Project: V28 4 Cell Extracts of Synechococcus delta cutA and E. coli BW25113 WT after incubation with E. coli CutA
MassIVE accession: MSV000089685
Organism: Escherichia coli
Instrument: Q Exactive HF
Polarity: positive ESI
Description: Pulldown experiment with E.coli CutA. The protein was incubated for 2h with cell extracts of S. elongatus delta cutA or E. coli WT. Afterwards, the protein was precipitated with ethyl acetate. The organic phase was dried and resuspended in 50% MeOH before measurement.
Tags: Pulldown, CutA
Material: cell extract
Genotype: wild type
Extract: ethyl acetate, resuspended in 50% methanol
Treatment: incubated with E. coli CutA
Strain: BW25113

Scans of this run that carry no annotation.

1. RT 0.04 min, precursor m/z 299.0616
# large (30-100%)
268.997,285.028
# medium (5-30%)
73.047,91.058,93.055,223.078,227.040,283.050,299.061
# small (0-5%)
78.016,136.835,223.057

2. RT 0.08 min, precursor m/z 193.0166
# large (30-100%)
57.071,139.174,167.055

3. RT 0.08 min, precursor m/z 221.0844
# large (30-100%)
73.047,91.058
# medium (5-30%)
221.085

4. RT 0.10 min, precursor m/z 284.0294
# large (30-100%)
73.047,91.058,269.977,270.000
# medium (5-30%)
75.044,91.975,112.005,131.840,223.861,267.998

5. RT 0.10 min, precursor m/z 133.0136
# large (30-100%)
88.022
# medium (5-30%)
105.070
# small (0-5%)
72.846

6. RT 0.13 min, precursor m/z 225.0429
# large (30-100%)
225.042
# medium (5-30%)
91.058,209.030,211.008
# small (0-5%)
93.054

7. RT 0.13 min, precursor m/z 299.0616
# large (30-100%)
268.997,285.028
# medium (5-30%)
73.047,91.058,93.055,223.076,227.041,283.048,299.061
# small (0-5%)
54.085,75.044,88.117,190.136,267.017

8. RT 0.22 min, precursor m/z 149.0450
# large (30-100%)
73.047,75.027,91.058,93.037,121.028,149.045
# medium (5-30%)
79.949,93.054,107.906,115.970,116.966,121.039,131.032,138.986

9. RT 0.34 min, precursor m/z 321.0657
# large (30-100%)
199.008,229.019
# medium (5-30%)
142.982,154.982,172.992,180.997,211.008,247.029
# small (0-5%)
58.066,74.097,168.997,229.044,264.205

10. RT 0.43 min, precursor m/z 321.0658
# large (30-100%)
199.008,229.018
# medium (5-30%)
154.982,172.992,180.998,211.008,247.028
# small (0-5%)
142.982,168.997,222.842,222.863,246.980

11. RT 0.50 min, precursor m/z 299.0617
# large (30-100%)
136.062,299.062
# medium (5-30%)
89.126,91.058,137.065,268.997,281.050,283.030,285.028
# small (0-5%)
144.179

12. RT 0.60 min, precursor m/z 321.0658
# large (30-100%)
199.008,229.019
# medium (5-30%)
153.988,154.981,168.996,172.993,180.997,211.007,246.979

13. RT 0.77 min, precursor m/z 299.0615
# large (30-100%)
299.061
# medium (5-30%)
73.047,154.981,199.008,211.008,223.262,266.999,268.996,283.030,285.027
# small (0-5%)
91.057,150.990,183.212,289.682

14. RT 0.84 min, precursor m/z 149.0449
# large (30-100%)
73.047,91.058,93.037,149.045
# medium (5-30%)
65.039,75.027,87.911,93.070,113.133,115.970,121.028,121.064

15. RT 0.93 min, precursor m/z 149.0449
# large (30-100%)
73.047,75.027,91.058,93.037,149.045
# medium (5-30%)
73.052,121.029

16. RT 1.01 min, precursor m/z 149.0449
# large (30-100%)
73.047,91.058,93.037,149.045
# medium (5-30%)
75.027,81.963,115.971,121.029

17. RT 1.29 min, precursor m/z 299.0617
# large (30-100%)
299.061
# medium (5-30%)
73.047,91.058,225.167,268.996,283.030,285.028
# small (0-5%)
171.978,247.269,285.059

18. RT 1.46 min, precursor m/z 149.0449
# large (30-100%)
73.047,75.027,91.058,93.037,149.045
# medium (5-30%)
65.039,115.970,121.029

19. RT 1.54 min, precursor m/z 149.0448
# large (30-100%)
73.047,75.027,91.058,93.037,149.045
# medium (5-30%)
86.968,115.970,121.029,121.065

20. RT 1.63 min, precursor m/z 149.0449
# large (30-100%)
73.047,91.058,93.037,149.045
# medium (5-30%)
75.027,93.070,115.970,121.029

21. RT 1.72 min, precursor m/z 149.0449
# large (30-100%)
73.047,91.058,93.037,121.029,149.045
# medium (5-30%)
75.027

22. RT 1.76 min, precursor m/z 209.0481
# large (30-100%)
123.024,135.023,153.034,203.938
# medium (5-30%)
157.067,161.040,173.038,185.927

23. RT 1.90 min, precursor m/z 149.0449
# large (30-100%)
73.047,91.058,93.037,149.045
# medium (5-30%)
65.039,75.027,108.106,115.970,121.029,121.065

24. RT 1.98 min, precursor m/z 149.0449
# large (30-100%)
73.047,75.027,91.058,93.037,149.045
# medium (5-30%)
121.029
# small (0-5%)
52.992,80.995

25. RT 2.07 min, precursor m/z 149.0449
# large (30-100%)
73.047,75.027,91.058,93.037,149.045
# medium (5-30%)
115.970,121.028

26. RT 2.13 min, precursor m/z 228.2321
# large (30-100%)
228.232
# medium (5-30%)
154.982,199.008
# small (0-5%)
69.070,104.931,142.982,168.999,172.992

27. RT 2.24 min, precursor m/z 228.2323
# large (30-100%)
228.232
# medium (5-30%)
154.982,199.008,222.144
# small (0-5%)
100.069,142.981,159.017,172.993,198.012,211.007,222.123

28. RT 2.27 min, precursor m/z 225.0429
# large (30-100%)
225.043
# medium (5-30%)
56.998
# small (0-5%)
209.030

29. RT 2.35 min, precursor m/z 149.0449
# large (30-100%)
73.047,75.026,91.058,93.037,121.029,149.045
# medium (5-30%)
67.071,115.969

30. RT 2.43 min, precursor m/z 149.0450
# large (30-100%)
73.047,91.058,93.037,121.028,149.045
# medium (5-30%)
75.027,110.936,115.970,121.065,136.001

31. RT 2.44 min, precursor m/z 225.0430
# large (30-100%)
225.043
# medium (5-30%)
105.070,109.065,129.054
# small (0-5%)
81.071,178.974,179.198

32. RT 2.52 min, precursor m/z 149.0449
# large (30-100%)
73.047,75.027,91.058,93.037,149.045
# medium (5-30%)
65.039,121.029

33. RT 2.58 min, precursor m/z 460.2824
# large (30-100%)
74.097
# medium (5-30%)
57.071,154.019,331.131
# small (0-5%)
163.969

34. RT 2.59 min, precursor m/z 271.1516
# large (30-100%)
115.037,271.151
# medium (5-30%)
64.532,80.596,175.539,219.627,219.652,235.376
# small (0-5%)
56.579,58.339,104.672

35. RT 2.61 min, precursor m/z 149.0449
# large (30-100%)
73.047,75.027,91.058,93.037,121.028,149.045
# medium (5-30%)
68.972,115.970

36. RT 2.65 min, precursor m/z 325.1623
# large (30-100%)
325.162
# medium (5-30%)
218.218,218.238,218.260,303.344

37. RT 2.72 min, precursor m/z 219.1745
# large (30-100%)
219.174
# medium (5-30%)
95.086,203.142
# small (0-5%)
72.102,161.161

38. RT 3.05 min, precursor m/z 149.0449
# large (30-100%)
73.047,91.058,93.037,121.028,149.044
# medium (5-30%)
64.902,75.027

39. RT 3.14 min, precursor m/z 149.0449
# large (30-100%)
73.047,91.058,93.037,121.028,149.045
# medium (5-30%)
56.040,75.027,93.949,120.922

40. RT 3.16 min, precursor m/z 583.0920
# large (30-100%)
383.046
# medium (5-30%)
99.092,219.924,219.948,340.002

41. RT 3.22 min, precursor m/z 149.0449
# large (30-100%)
73.047,75.027,91.058,93.037,121.029,149.045

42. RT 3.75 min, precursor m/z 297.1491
# large (30-100%)
283.030,297.149
# medium (5-30%)
73.047,91.058,133.065,223.114,225.043,267.000,281.052
# small (0-5%)
84.942,94.872,210.050,243.180

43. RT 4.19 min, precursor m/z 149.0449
# large (30-100%)
73.047,91.058,93.037,121.028,149.045
# medium (5-30%)
75.026,87.095

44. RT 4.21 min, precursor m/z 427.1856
# large (30-100%)
427.186
# medium (5-30%)
159.063,221.018,253.060,309.122,371.124
# small (0-5%)
57.071,78.999,88.898,183.804,221.190

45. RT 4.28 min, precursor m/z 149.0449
# large (30-100%)
73.047,91.058,93.037,121.029,149.044
# medium (5-30%)
65.039,75.027,96.882,121.038

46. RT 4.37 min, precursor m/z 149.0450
# large (30-100%)
73.047,75.027,91.058,93.037,121.028,149.044
# medium (5-30%)
65.039

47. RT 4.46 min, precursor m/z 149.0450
# large (30-100%)
65.039,73.047,91.058,93.037,121.028,149.045
# medium (5-30%)
56.956,75.027,95.875,107.087,131.113

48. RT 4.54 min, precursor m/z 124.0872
# large (30-100%)
124.087
# medium (5-30%)
55.834

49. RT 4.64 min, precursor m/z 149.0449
# large (30-100%)
73.047,91.058,93.037,121.029,149.044
# medium (5-30%)
65.039,80.114,107.086

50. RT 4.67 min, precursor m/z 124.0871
# large (30-100%)
124.087
# medium (5-30%)
124.039,124.059,124.077

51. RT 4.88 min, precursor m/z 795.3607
# large (30-100%)
409.175
# medium (5-30%)
303.339,701.755
# small (0-5%)
55.893,98.921,228.823

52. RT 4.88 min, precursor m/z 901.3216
# large (30-100%)
165.031,175.015,331.130,377.091,395.102
# medium (5-30%)
83.050,117.010,231.078,275.068,321.029,339.039,387.192,433.153,451.164

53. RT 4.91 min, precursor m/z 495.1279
# large (30-100%)
495.128
# medium (5-30%)
124.938,331.106,401.148,431.155
# small (0-5%)
55.013,89.865,126.954,390.728,437.190,444.029

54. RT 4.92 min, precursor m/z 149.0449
# large (30-100%)
73.047,91.058,93.037,121.028,149.045
# medium (5-30%)
65.057,75.027,85.010,121.038

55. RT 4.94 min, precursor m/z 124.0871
# large (30-100%)
124.087
# medium (5-30%)
83.061

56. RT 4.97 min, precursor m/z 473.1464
# large (30-100%)
409.175,473.146
# medium (5-30%)
205.023,417.083
# small (0-5%)
215.932,242.054,253.064,266.980,272.054,303.330,354.877,396.740

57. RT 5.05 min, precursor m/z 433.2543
# large (30-100%)
74.097
# medium (5-30%)
57.071,117.010,147.020,377.091
# small (0-5%)
71.086,83.050,149.024,165.031,175.015,321.029

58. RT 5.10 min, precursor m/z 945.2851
# large (30-100%)
473.147,495.128
# medium (5-30%)
303.339,409.174
# small (0-5%)
303.305,331.104,454.140

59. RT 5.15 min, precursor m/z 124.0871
# large (30-100%)
124.087
# medium (5-30%)
83.061

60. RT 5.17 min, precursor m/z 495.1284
# large (30-100%)
495.128
# medium (5-30%)
55.013,124.937,331.106,401.143,431.158
# small (0-5%)
126.953,246.912,288.827,303.338

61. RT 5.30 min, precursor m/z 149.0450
# large (30-100%)
73.047,91.058,93.037,121.028,149.045
# medium (5-30%)
65.039,75.027,121.039

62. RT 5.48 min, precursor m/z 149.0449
# large (30-100%)
73.047,75.027,91.058,93.037,121.028,149.045
# medium (5-30%)
65.039,93.071,107.007

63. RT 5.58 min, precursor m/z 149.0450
# large (30-100%)
73.047,75.026,91.058,93.037,121.028,149.045
# medium (5-30%)
65.039,93.070,121.038

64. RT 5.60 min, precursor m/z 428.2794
# large (30-100%)
74.097
# medium (5-30%)
57.070,119.085
# small (0-5%)
303.338

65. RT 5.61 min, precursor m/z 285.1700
# large (30-100%)
171.014
# medium (5-30%)
153.003,155.019,221.102,237.097

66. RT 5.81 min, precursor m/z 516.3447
# large (30-100%)
74.097,331.130
# medium (5-30%)
57.071,175.016,231.078,267.090,387.191
# small (0-5%)
458.134

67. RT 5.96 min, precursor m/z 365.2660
# large (30-100%)
365.266
# medium (5-30%)
83.011,305.244
# small (0-5%)
66.048,177.831,223.817,223.838,248.927,309.196

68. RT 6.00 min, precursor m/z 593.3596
# large (30-100%)
251.047,307.109,363.171
# medium (5-30%)
57.071,83.049,419.234
# small (0-5%)
475.299

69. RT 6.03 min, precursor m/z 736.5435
# large (30-100%)
74.097
# medium (5-30%)
57.071,220.019,439.203,495.264
# small (0-5%)
383.141,551.327,607.389

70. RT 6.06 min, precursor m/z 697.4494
# large (30-100%)
697.449
# medium (5-30%)
309.278,310.280
# small (0-5%)
89.060,481.077,555.072,643.608

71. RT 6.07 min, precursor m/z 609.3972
# large (30-100%)
609.398
# medium (5-30%)
89.060,218.203,218.228,283.263,303.327,309.280,310.282
# small (0-5%)
281.156

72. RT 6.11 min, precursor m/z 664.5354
# large (30-100%)
74.097,440.206,496.269
# medium (5-30%)
57.071,218.274,327.078,328.081,383.139,384.144,439.205,495.267,551.329,552.331
# small (0-5%)
608.394

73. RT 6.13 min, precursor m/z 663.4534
# large (30-100%)
327.078,383.140,439.203,495.266,551.328
# medium (5-30%)
57.071,607.388
# small (0-5%)
55.028,251.046

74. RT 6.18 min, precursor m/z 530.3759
# large (30-100%)
74.097,401.224
# medium (5-30%)
57.071,345.161,457.285
# small (0-5%)
289.099

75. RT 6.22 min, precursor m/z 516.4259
# large (30-100%)
74.097
# medium (5-30%)
57.071,138.005,303.323

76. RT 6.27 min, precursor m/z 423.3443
# large (30-100%)
423.344
# medium (5-30%)
219.184,219.210,303.340
# small (0-5%)
51.055,158.976,187.026,250.094

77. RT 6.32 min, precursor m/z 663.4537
# large (30-100%)
327.078,383.140,439.204,495.266,551.330
# medium (5-30%)
57.071,303.312,607.387,663.451
# small (0-5%)
55.028,326.024,335.130,400.474,539.789

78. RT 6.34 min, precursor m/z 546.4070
# large (30-100%)
74.097
# medium (5-30%)
57.071,305.130,361.192,417.257
# small (0-5%)
249.068,473.319

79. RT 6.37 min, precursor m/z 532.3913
# large (30-100%)
74.097
# medium (5-30%)
57.071
# small (0-5%)
303.326

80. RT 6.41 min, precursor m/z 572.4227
# large (30-100%)
74.097
# medium (5-30%)
57.071,331.146,387.208,443.271,499.335

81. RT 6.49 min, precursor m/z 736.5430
# large (30-100%)
74.097
# medium (5-30%)
57.071,219.036,219.062,303.314,439.204,495.267,551.329
# small (0-5%)
111.910,126.134,171.896,280.721,545.426,725.633

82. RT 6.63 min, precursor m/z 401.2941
# large (30-100%)
74.097
# medium (5-30%)
77.089,147.185,183.162,303.335
# small (0-5%)
90.987,156.875,255.312

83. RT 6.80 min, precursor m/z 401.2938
# large (30-100%)
74.097
# medium (5-30%)
63.654,72.810,77.057,87.328,161.701,183.162,205.372,219.415,219.446,354.456

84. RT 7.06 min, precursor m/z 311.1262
# large (30-100%)
142.939
# medium (5-30%)
52.904,78.036,80.033,106.122,120.057,311.127

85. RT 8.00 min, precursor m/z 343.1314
# large (30-100%)
343.131
# medium (5-30%)
53.968,139.103,216.847,219.145,219.169,222.192,222.239,303.322,304.979,333.307

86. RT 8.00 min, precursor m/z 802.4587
# large (30-100%)
167.980,734.469
# medium (5-30%)
124.938,176.992,185.990,219.875,301.211,413.207,435.185,478.230,649.446,691.426
# small (0-5%)
226.021,299.193

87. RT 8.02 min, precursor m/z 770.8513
# large (30-100%)
90.977,158.964,226.952
# medium (5-30%)
116.920,220.915,294.938,296.370,303.337,324.301,362.925,371.164,549.032

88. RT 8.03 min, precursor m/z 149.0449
# large (30-100%)
73.048,91.058,93.037,149.045

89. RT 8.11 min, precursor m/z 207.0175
# large (30-100%)
115.964,133.975
# medium (5-30%)
116.972,156.990,165.990,184.002
# small (0-5%)
124.087,165.113

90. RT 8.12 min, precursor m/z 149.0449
# large (30-100%)
75.026,91.058,93.037,121.028,149.045
# medium (5-30%)
64.011,67.002,68.974,73.047,95.983,143.046

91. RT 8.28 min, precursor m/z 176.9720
# large (30-100%)
56.966,149.012,167.022
# medium (5-30%)
59.050,84.960,98.976,100.992,119.002,128.951,131.002,131.085,153.937,154.028,159.117
